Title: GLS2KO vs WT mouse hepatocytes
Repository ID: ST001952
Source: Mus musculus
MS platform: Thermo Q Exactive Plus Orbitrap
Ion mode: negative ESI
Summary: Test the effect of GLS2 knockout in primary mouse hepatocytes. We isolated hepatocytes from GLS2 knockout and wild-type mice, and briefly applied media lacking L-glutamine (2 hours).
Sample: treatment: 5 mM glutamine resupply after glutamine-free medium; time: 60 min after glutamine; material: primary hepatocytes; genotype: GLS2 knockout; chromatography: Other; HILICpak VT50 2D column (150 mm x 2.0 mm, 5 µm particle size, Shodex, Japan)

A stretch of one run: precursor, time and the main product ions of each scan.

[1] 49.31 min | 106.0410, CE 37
{"mzs": [65.0144,74.8756,106.0410], "intensities": [11,5,100]}

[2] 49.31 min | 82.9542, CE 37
{"mzs": [55.9935,56.0619,82.9542], "intensities": [8,9,100]}

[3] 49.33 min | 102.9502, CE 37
{"mzs": [54.0148,54.0852,59.0137,102.9504], "intensities": [2,1,4,100]}

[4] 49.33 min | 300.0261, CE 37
{"mzs": [98.9491,126.9051], "intensities": [100,4]}

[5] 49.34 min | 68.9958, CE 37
{"mzs": [68.9957,69.0095], "intensities": [88,100]}

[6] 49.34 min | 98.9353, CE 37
{"mzs": [82.9542], "intensities": [100]}

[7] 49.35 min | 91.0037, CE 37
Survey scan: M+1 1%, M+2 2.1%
{"mzs": [66.2311,68.7569,70.9669,75.1054], "intensities": [81,100,79,80]}

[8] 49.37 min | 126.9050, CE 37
{"mzs": [71.0993,126.9051], "intensities": [1,100]}

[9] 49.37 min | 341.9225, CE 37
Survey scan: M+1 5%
{"mzs": [98.9491,126.9051], "intensities": [6,100]}

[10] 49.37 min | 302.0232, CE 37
{"mzs": [98.9490,100.9460,126.9048], "intensities": [16,100,5]}

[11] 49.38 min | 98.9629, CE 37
{"mzs": [82.9542], "intensities": [100]}

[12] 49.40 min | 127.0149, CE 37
{"mzs": [126.9051,127.0497], "intensities": [100,1]}

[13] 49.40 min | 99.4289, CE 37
{"mzs": [82.9542], "intensities": [100]}

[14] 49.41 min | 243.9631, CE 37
{"mzs": [98.9490], "intensities": [100]}

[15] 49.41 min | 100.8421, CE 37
{"mzs": [84.9513], "intensities": [100]}

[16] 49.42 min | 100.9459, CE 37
{"mzs": [84.9513,100.9462], "intensities": [4,100]}

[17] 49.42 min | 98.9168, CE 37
{"mzs": [82.9542], "intensities": [100]}

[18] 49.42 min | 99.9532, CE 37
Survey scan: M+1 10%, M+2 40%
{"mzs": [82.9541,83.9584,99.9534], "intensities": [1,1,100]}

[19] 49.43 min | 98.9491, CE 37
{"mzs": [82.9542,98.9490], "intensities": [4,100]}

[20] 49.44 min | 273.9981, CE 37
{"mzs": [98.9490,100.9460], "intensities": [100,95]}

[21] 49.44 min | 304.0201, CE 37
{"mzs": [50.7575,73.2667,84.7109,98.9493,100.9463,131.0085,143.3239,197.2891], "intensities": [3,4,4,7,100,4,4,4]}

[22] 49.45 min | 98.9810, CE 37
{"mzs": [82.9542], "intensities": [100]}

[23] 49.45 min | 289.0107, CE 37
{"mzs": [98.9491,100.9462,166.9226,199.1255], "intensities": [100,84,3,3]}

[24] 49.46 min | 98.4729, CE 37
{"mzs": [82.9542], "intensities": [100]}

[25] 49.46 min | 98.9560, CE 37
{"mzs": [82.9542], "intensities": [100]}

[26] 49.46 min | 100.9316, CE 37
{"mzs": [84.9512], "intensities": [100]}

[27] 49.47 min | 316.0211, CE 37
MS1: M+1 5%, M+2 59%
{"mzs": [98.9491,100.9462], "intensities": [100,20]}

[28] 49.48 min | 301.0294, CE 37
{"mzs": [98.9492], "intensities": [100]}

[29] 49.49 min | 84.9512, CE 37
{"mzs": [57.9935,71.5699,84.9515], "intensities": [100,65,98]}

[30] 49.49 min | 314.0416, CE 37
{"mzs": [98.9492,126.9050], "intensities": [100,3]}
